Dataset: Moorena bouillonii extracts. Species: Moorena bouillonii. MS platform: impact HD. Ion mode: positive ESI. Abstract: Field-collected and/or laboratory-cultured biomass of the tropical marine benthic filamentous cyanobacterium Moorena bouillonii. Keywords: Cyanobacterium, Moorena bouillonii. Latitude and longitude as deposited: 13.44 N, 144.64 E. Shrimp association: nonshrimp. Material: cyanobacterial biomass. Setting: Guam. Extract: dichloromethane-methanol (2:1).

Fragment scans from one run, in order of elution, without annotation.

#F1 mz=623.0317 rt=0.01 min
minor (≤ 10 %): 125.9653 289.9312 351.9514 353.9476 395.9595 457.9803 478.9840. moderate (10–30 %): 331.9446 393.9639 413.9714 415.9669 455.9830 475.9897 541.0074 558.0161. major (> 30 %): 477.9853 540.0040 623.0323.

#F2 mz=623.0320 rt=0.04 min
minor (≤ 10 %): 287.9342 289.9316 351.9509 353.9474 395.9595 457.9786 478.9834. moderate (10–30 %): 331.9442 393.9634 413.9710 415.9666 455.9826 475.9902 541.0060 558.0150. major (> 30 %): 477.9852 540.0042 623.0312.

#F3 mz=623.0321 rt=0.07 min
minor (≤ 10 %): 269.9237 287.9356 289.9309 351.9513 353.9468 457.9801 478.9849. moderate (10–30 %): 331.9431 393.9635 413.9706 415.9666 455.9826 475.9891 541.0061 558.0151. major (> 30 %): 477.9850 540.0040 623.0319.

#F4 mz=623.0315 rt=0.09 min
minor (≤ 10 %): 269.9235 289.9313 351.9505 353.9470 395.9604 457.9788 478.9857 541.0063. moderate (10–30 %): 331.9437 393.9635 413.9712 415.9662 455.9832 475.9894. major (> 30 %): 477.9849 540.0042 558.0148 623.0312.

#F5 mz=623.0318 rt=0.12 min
minor (≤ 10 %): 269.9232 289.9310 290.9141 351.9501 353.9470 373.9567 457.9782 541.0081. moderate (10–30 %): 331.9438 393.9634 413.9714 415.9662 455.9825 475.9895. major (> 30 %): 477.9855 540.0038 558.0150 623.0312.

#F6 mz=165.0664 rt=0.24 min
minor (≤ 10 %): 94.0106 94.0346 96.0252 103.9967 105.0410 107.0220 109.0207 124.0428 124.0641. moderate (10–30 %): 108.0144 121.0241 123.0394 133.0130 149.0593 151.0425. major (> 30 %): 148.0381 150.0417 165.0657.

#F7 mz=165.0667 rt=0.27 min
minor (≤ 10 %): 91.0238 94.0350 103.0282 105.0398 107.0216 124.0618 151.0493. moderate (10–30 %): 84.9281 96.0256 108.0140 121.0231 133.0133 149.0411. major (> 30 %): 123.0384 148.0379 150.0423 165.0667.

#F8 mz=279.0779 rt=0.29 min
minor (≤ 10 %): 95.0302 109.0193 110.0318 123.0527 125.0454 125.0631 156.9922 162.0691 205.0288. moderate (10–30 %): 92.0191 122.0447 186.0130 213.0956 279.0775. major (> 30 %): 108.0161 124.0606 155.9885 204.0252.

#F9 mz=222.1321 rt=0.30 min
minor (≤ 10 %): 79.0208 93.0392 106.0425 115.0259 133.0385 135.0582 145.0385 146.0364 159.0961 160.0514. moderate (10–30 %): 91.0239 105.0413 117.0433 121.0380 134.0727 144.0574. major (> 30 %): 147.0432 162.0688.

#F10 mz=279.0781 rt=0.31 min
minor (≤ 10 %): 65.0046 95.0306 105.0414 107.0318 109.0200 110.0320 122.0445 123.0518 125.0445 125.0639 279.0777. moderate (10–30 %): 92.0191 186.0132 213.0961. major (> 30 %): 108.0160 124.0606 155.9884 204.0253.

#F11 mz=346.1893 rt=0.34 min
minor (≤ 10 %): 109.0343 125.0318 134.0735 143.0609 145.0416 155.0572 159.0573 163.0509 173.0748 175.0908 177.0647 275.2016 344.2175. moderate (10–30 %): 105.0412 123.0523 261.1159. major (> 30 %): 260.1110 346.1877.

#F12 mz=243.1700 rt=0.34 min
minor (≤ 10 %): 69.0108 79.0226 93.0404 103.0257 104.0284 129.0425 139.0982 152.1090 174.0887. moderate (10–30 %): 106.0439 173.0864. major (> 30 %): 105.0416 243.1703.

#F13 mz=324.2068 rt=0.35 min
minor (≤ 10 %): 107.0553 109.0724 121.0751 153.1042 161.0735 162.0737 180.0858 261.1719. moderate (10–30 %): 81.0388 105.0418 119.0575 123.0546 133.0767 137.0713 209.0630 289.1673. major (> 30 %): 109.0369 137.0356.

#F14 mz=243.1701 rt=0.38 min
minor (≤ 10 %): 86.0287 98.0673 111.0760 126.0656 155.1396 243.1703. moderate (10–30 %): 86.0655 100.0826 105.0419 114.0631 128.0811 142.0478 198.1179 241.1752. major (> 30 %): 113.0433 141.0418 154.1362 213.1784.

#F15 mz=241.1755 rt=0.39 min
minor (≤ 10 %): 86.0294 98.0664 105.0409 114.0636 125.0449 155.1396 182.1325 214.1817. moderate (10–30 %): 86.0654 100.0829 128.0806 142.0487 198.1173 241.1751. major (> 30 %): 113.0431 141.0414 154.1363 213.1791.

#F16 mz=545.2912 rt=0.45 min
minor (≤ 10 %): 142.0620 185.0220 259.0651 275.0612 332.0956 345.1070 373.1400 387.1563 401.1649 429.2019 459.2136 473.2222. moderate (10–30 %): 201.0178 331.0903 472.2165 527.2789 545.2893. major (> 30 %): 471.2153.

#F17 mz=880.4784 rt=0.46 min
minor (≤ 10 %): 100.0822 156.0776 182.0966 306.2319 312.2039 358.1061 421.2992 638.3126. moderate (10–30 %): 243.1553 339.0907 395.3192 440.3157 443.1625 753.3782. major (> 30 %): 357.1022 439.3115 442.1591 880.4786.

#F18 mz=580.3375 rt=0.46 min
minor (≤ 10 %): 132.0768 176.0885 192.0853 324.1394 454.2368 455.2414 475.1953 578.3325. moderate (10–30 %): 86.0651 114.0632 142.0616 147.0212 323.1357 580.3387. major (> 30 %): 100.0826 131.0231 322.1334 453.2332.

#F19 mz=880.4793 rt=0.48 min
minor (≤ 10 %): 100.0831 116.0428 182.0976 312.2066 339.0903 754.3775. moderate (10–30 %): 306.2320 395.3208 421.2987 440.3141 443.1636 444.1582 753.3792. major (> 30 %): 243.1551 357.1026 439.3119 442.1585 880.4760.

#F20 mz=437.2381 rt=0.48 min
minor (≤ 10 %): 100.0824 103.0250 117.0406 121.0362 131.0608 133.0298 150.0705 307.1371 308.1470 357.1060 435.2293 435.2674. moderate (10–30 %): 114.1000 132.0280 176.0854 306.1385. major (> 30 %): 86.0652 131.0235.

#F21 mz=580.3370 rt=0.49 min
minor (≤ 10 %): 101.0871 103.0247 105.0414 132.0264 306.1407 324.1394 455.2356. moderate (10–30 %): 86.0654 114.0637 131.0237 142.0619 147.0212 323.1364 454.2357 580.3373. major (> 30 %): 100.0826 322.1333 453.2342.

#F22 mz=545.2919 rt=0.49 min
minor (≤ 10 %): 105.0421 114.0628 185.0215 201.0201 309.1545 332.0901 349.1877 373.1393 401.1725 459.2377 463.2428 473.2222. moderate (10–30 %): 443.1891 472.2186 527.2786 545.2900. major (> 30 %): 331.0893 471.2160.

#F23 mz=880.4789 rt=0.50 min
minor (≤ 10 %): 116.0433 182.0971 312.2046 339.0923 358.1056 444.1599 753.3782. moderate (10–30 %): 100.0826 243.1557 306.2306 395.3208 421.2990 440.3138 443.1613. major (> 30 %): 357.1031 439.3102 442.1593 880.4778.

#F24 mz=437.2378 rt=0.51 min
minor (≤ 10 %): 114.0995 116.0445 117.0428 123.0155 132.0258 163.0542 180.0154 307.1385 308.1444 435.2296 437.2438. moderate (10–30 %): 86.0646 100.0820 103.0247 150.0680 176.0849. major (> 30 %): 131.0232 306.1389.

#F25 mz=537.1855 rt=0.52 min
minor (≤ 10 %): 100.0816 114.0622 142.0617 163.0543 351.0513 353.0310 367.0477 392.1439 421.2105 422.1183 423.1256 434.1631 479.1405 481.1662 535.2413 535.2913. moderate (10–30 %): 480.1597. major (> 30 %): 537.1855.

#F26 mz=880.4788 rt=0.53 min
minor (≤ 10 %): 100.0835 116.0441 150.0679 306.2306 312.2062 358.1068 444.1598 753.3756. moderate (10–30 %): 243.1553 339.0927 395.3201 421.3000 440.3143 443.1618. major (> 30 %): 357.1033 439.3118 442.1591 880.4767.

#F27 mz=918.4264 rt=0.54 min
minor (≤ 10 %): 182.0972 622.0370 676.2618 694.2626 695.2643 747.3248 801.3279 802.3227 806.3718 809.3724 916.3898. moderate (10–30 %): 805.3625. major (> 30 %): 803.3590 804.3644 918.4265.

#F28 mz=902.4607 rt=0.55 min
minor (≤ 10 %): 156.0782 235.1251 350.1944 361.0688 379.0826 461.2997 465.1456 547.2411 661.2944 776.3552 785.3507 787.3942 817.4005 900.4214. moderate (10–30 %): 464.1414 660.2916 775.3586. major (> 30 %): 902.4585.

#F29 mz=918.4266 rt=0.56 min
minor (≤ 10 %): 182.0980 622.0268 674.2321 676.2502 694.2711 801.3213 802.3245 806.3550 807.3395 821.3672 900.4068 904.4429 916.3992. moderate (10–30 %): 622.2431 805.3560. major (> 30 %): 803.3616 804.3632 918.4239.

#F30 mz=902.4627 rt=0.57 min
minor (≤ 10 %): 379.0851 380.0913 547.2424 575.2421 591.2393 661.3018 775.3583 776.3559 785.3526 786.3519 787.4041 788.3885 817.4059 874.4654. moderate (10–30 %): 464.1440 660.2943 900.4175. major (> 30 %): 902.4580.

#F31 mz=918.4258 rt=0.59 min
minor (≤ 10 %): 182.0981 622.2519 694.2761 747.3178 801.3195 916.4757. moderate (10–30 %): 804.3701 805.3630 916.3972. major (> 30 %): 803.3593 918.4250.

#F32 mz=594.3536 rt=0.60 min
minor (≤ 10 %): 107.0561 115.1046 153.9724 207.0121 210.1301 330.9929 372.0323. moderate (10–30 %): 189.9969 224.0192 312.9828 594.3516. major (> 30 %): 114.0998 130.0969 171.9843 182.0069 200.0189 353.0173 371.0288.

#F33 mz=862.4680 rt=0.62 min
minor (≤ 10 %): 179.0268 182.0962 358.1076 424.1500 440.3176 456.3374 600.3400. moderate (10–30 %): 243.1546 306.2307 339.0930 421.2961 439.3087 443.1625 444.1576 735.3660 862.4671. major (> 30 %): 357.1028 442.1594.

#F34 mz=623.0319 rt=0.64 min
minor (≤ 10 %): 289.9313 290.9152 291.9258 351.9513 353.9475 373.9557 457.9792. moderate (10–30 %): 331.9436 393.9640 413.9704 415.9664 455.9831 475.9899 541.0082 558.0154. major (> 30 %): 477.9854 540.0042 623.0318.

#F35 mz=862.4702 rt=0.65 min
minor (≤ 10 %): 156.0806 294.1973 340.0930 358.1043 421.3010 444.1633 456.3421 736.3623. moderate (10–30 %): 179.0264 243.1511 306.2306 339.0918 438.3250 439.3098 862.4689. major (> 30 %): 357.1022 442.1592 443.1643.

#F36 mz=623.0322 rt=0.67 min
minor (≤ 10 %): 289.9309 290.9157 333.9400 351.9500 353.9475 457.9788 478.9843 541.0074. moderate (10–30 %): 331.9438 393.9638 413.9713 415.9659 455.9832 475.9898 558.0154. major (> 30 %): 477.9854 540.0041 623.0322.

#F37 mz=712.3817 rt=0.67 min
minor (≤ 10 %): 131.0231 134.0718 144.0776 172.0909 173.0206 218.0920 245.1206 276.1447 306.1228 391.2200. moderate (10–30 %): 86.0656 217.0884 244.1172 712.3814. major (> 30 %): 216.0844.

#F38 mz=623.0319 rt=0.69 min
minor (≤ 10 %): 269.9239 289.9303 291.9265 329.9488 351.9508 457.9795 478.9840 541.0073. moderate (10–30 %): 331.9442 393.9636 413.9712 415.9674 455.9825 475.9899 558.0157. major (> 30 %): 477.9847 540.0039 623.0322.

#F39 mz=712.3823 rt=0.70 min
minor (≤ 10 %): 100.9938 112.0481 131.0246 134.0690 144.0775 172.0893 173.0217 188.0851 244.1188 245.1244 306.1182 391.2131 567.2651 622.0231. moderate (10–30 %): 86.0657 217.0870. major (> 30 %): 216.0845 712.3813.

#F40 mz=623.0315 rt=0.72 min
minor (≤ 10 %): 269.9227 289.9312 329.9474 351.9514 353.9465 457.9796 478.9848. moderate (10–30 %): 331.9434 393.9638 413.9702 415.9663 455.9820 475.9890 541.0056. major (> 30 %): 477.9857 540.0039 558.0151 623.0314.

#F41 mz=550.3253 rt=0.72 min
minor (≤ 10 %): 86.0638 101.0854 103.0251 114.0650 132.0262 142.0606 176.0857 227.1579 228.1633 307.1401 423.2208 424.2264 437.2320. moderate (10–30 %): 199.1618 550.3255. major (> 30 %): 100.0828 131.0237 306.1374.

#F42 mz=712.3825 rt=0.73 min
minor (≤ 10 %): 86.0660 134.0719 144.0774 172.0953 206.0948 306.1237 429.1283. moderate (10–30 %): 217.0885 244.1186. major (> 30 %): 216.0842 712.3831.

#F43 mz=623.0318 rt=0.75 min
minor (≤ 10 %): 289.9310 291.9265 351.9511 353.9456 373.9563 395.9605 457.9790 541.0065. moderate (10–30 %): 331.9431 393.9632 413.9706 415.9660 455.9820 475.9892 558.0145. major (> 30 %): 477.9860 540.0040 623.0316.

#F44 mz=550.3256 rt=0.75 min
minor (≤ 10 %): 103.0250 132.0288 176.0862 438.2417 494.0049. moderate (10–30 %): 86.0650 101.0860 114.0640 142.0628 199.1621 227.1587 307.1415 423.2207 437.2389 550.3252. major (> 30 %): 100.0827 131.0234 306.1371.

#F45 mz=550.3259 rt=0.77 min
minor (≤ 10 %): 101.0854 103.0251 132.0268 143.0660 176.0846 423.2218 438.2417. moderate (10–30 %): 86.0653 142.0618 199.1621 227.1578 307.1412 437.2380 550.3229. major (> 30 %): 100.0825 114.0641 131.0241 306.1371.

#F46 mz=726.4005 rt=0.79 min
minor (≤ 10 %): 107.0570 131.0231 244.1197 405.2315 581.2937 582.2864 622.0292. moderate (10–30 %): 144.0775 217.0875. major (> 30 %): 100.0829 216.0847 726.4015.

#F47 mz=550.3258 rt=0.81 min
minor (≤ 10 %): 87.0675 103.0266 143.0655 176.0853 228.1627 308.1458. moderate (10–30 %): 86.0658 114.0639 199.1624 227.1591 307.1388 437.2388 438.2385 550.3267. major (> 30 %): 100.0825 131.0231 142.0613 306.1389.

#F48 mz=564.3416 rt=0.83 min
minor (≤ 10 %): 101.0858 103.0247 114.0638 115.1042 132.0269 142.0619 176.0865 308.1428 439.2443. moderate (10–30 %): 86.0650 114.1002 307.1407 438.2411 564.3412. major (> 30 %): 100.0826 131.0236 306.1374 437.2374.

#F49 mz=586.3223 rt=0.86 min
minor (≤ 10 %): 109.0375 131.0247 164.0478 168.0796 281.1728 282.1785 329.1237 347.1352 559.0170. moderate (10–30 %): 154.0599 264.1612 328.1221 346.1321 558.0125. major (> 30 %): 263.1570 586.3232.

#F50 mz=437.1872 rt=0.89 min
minor (≤ 10 %): 86.0645 100.0840 114.1031 123.0530 128.0835 132.0299 135.0564 182.0985 201.1071 331.2110. moderate (10–30 %): 131.0227 137.1067. major (> 30 %): 437.1888.

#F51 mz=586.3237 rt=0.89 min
minor (≤ 10 %): 115.1049 143.0665 164.0506 168.0751 264.1589 281.1699 306.1319 329.1214 395.2008 475.9947. moderate (10–30 %): 131.0230 154.0600 263.1591 346.1328 558.0098. major (> 30 %): 328.1207 586.3249.

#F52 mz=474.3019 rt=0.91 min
minor (≤ 10 %): 101.0865 146.0944 159.0920 472.3165. moderate (10–30 %): 114.0995. major (> 30 %): 100.0825 474.3018.

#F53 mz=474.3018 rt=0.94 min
minor (≤ 10 %): 101.0860 114.1004 471.2546. moderate (10–30 %): 146.0941 474.3019. major (> 30 %): 100.0827.

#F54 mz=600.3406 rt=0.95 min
minor (≤ 10 %): 131.0221 165.0491 182.0598 182.0962 278.1792 295.1866 306.1326 346.1316 347.1367 487.2114 558.0134. moderate (10–30 %): 114.0996 154.0603 164.0482 329.1227. major (> 30 %): 277.1758 328.1212 600.3404.

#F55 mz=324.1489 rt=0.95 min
minor (≤ 10 %): 132.0255 177.0912. moderate (10–30 %): 103.0248 117.0430. major (> 30 %): 131.0233 176.0858.

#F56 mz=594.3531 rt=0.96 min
minor (≤ 10 %): 86.0649 115.1031 132.0270 140.0827 159.0977 176.0862 182.1334 196.1145 211.1370 289.2001 307.1400. moderate (10–30 %): 168.0800 210.1305 306.1373 594.3511. major (> 30 %): 114.1002 131.0234 158.0949.

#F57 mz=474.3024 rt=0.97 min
minor (≤ 10 %): 81.0392 101.0859 123.0528 146.0923 346.1276. major (> 30 %): 100.0829 474.3026.

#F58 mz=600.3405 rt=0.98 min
minor (≤ 10 %): 115.1043 132.0280 158.0945 159.0977 170.0852 278.1794 308.1423 329.1214 487.2118 597.3648. moderate (10–30 %): 131.0244 154.0614 277.1754 328.1215 346.1322. major (> 30 %): 114.0998 164.0460 600.3394.

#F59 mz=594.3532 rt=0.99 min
minor (≤ 10 %): 86.0651 115.1036 132.0273 140.0826 159.0987 169.0836 176.0863 182.1334 211.1373 289.2003 307.1407. moderate (10–30 %): 131.0238 168.0804 210.1312 306.1372 594.3527. major (> 30 %): 114.1002 158.0950.

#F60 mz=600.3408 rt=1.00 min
minor (≤ 10 %): 159.0977 169.0790 308.1447 309.1458. moderate (10–30 %): 131.0224 132.0274 154.0613 158.0943 160.1011 164.0467 168.0794 329.1238 597.3550. major (> 30 %): 114.0999 115.1039 277.1763 328.1228 600.3394.

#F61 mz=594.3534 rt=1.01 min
minor (≤ 10 %): 86.0650 115.1035 132.0272 159.0982 169.0833 176.0863 182.1335 211.1378 289.1994 307.1409. moderate (10–30 %): 131.0237 140.0825 168.0804 210.1312 306.1375 594.3527. major (> 30 %): 114.1002 158.0950.

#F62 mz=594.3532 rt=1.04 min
minor (≤ 10 %): 86.0648 115.1035 132.0266 159.0988 169.0838 176.0866 182.1337 211.1366 289.1997 307.1407. moderate (10–30 %): 131.0237 140.0827 168.0802 210.1313 306.1373 594.3522. major (> 30 %): 114.1001 158.0948.

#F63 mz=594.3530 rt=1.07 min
minor (≤ 10 %): 86.0653 115.1039 132.0266 159.0985 169.0840 176.0868 182.1338 211.1373 289.2004 307.1412. moderate (10–30 %): 131.0238 140.0825 168.0806 210.1307 306.1372 594.3523. major (> 30 %): 114.1003 158.0949.

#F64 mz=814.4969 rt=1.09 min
moderate (10–30 %): 114.0261 182.0978 310.1913 469.2703 572.3292 596.3746 687.3946 729.4357 730.4446 796.4783 797.4832. major (> 30 %): 100.0828 128.0807 156.0783 213.1443 243.1549 441.2672 814.4962.

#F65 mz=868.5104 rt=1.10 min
minor (≤ 10 %): 351.2189 622.0347 721.4169 722.4210 753.4453 836.4818 837.4855 838.4921. major (> 30 %): 868.5108.

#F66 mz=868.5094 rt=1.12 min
minor (≤ 10 %): 622.0298 721.4142 753.4436 836.4836 837.4833 838.4780 866.4891. major (> 30 %): 868.5088.

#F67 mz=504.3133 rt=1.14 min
minor (≤ 10 %): 115.1056 155.0451 177.1101 339.1664. major (> 30 %): 114.1006 176.1069 504.3105.

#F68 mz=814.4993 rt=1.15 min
moderate (10–30 %): 100.0827 128.0813 182.0963 213.1429 418.1711 442.2731 572.3317 596.3713 687.4001 711.4319 729.4418 796.4776 797.4902. major (> 30 %): 156.0790 243.1556 441.2699 469.2641 814.5002.

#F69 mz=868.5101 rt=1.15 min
minor (≤ 10 %): 540.3080 572.3268 622.0293 626.3348 644.0034 721.4091 722.4155 753.4413 837.4861 838.4783 866.4769. moderate (10–30 %): 836.4821. major (> 30 %): 868.5103.

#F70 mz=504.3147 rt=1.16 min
minor (≤ 10 %): 115.0483 115.1042 147.0966 177.1118 178.1128 309.1620. major (> 30 %): 114.0998 176.1075 504.3128.

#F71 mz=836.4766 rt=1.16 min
minor (≤ 10 %): 422.2206 567.2646 682.3209 721.4241 833.5015 834.4766. major (> 30 %): 836.4777.

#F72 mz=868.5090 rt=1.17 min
minor (≤ 10 %): 156.0798 540.2990 572.3265 573.3411 612.3304 721.4196 722.4216 753.4417 837.4883 838.4854 866.4764. moderate (10–30 %): 836.4838. major (> 30 %): 868.5094.

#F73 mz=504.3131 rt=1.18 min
minor (≤ 10 %): 99.0496 121.0751 158.0951. moderate (10–30 %): 177.1097. major (> 30 %): 114.1005 176.1077 504.3133.

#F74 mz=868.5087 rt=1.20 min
minor (≤ 10 %): 179.1220 572.3275 612.3281 721.4173 722.4208 753.4496 754.4537 837.4810 838.4829 866.4904. moderate (10–30 %): 836.4851. major (> 30 %): 868.5090.
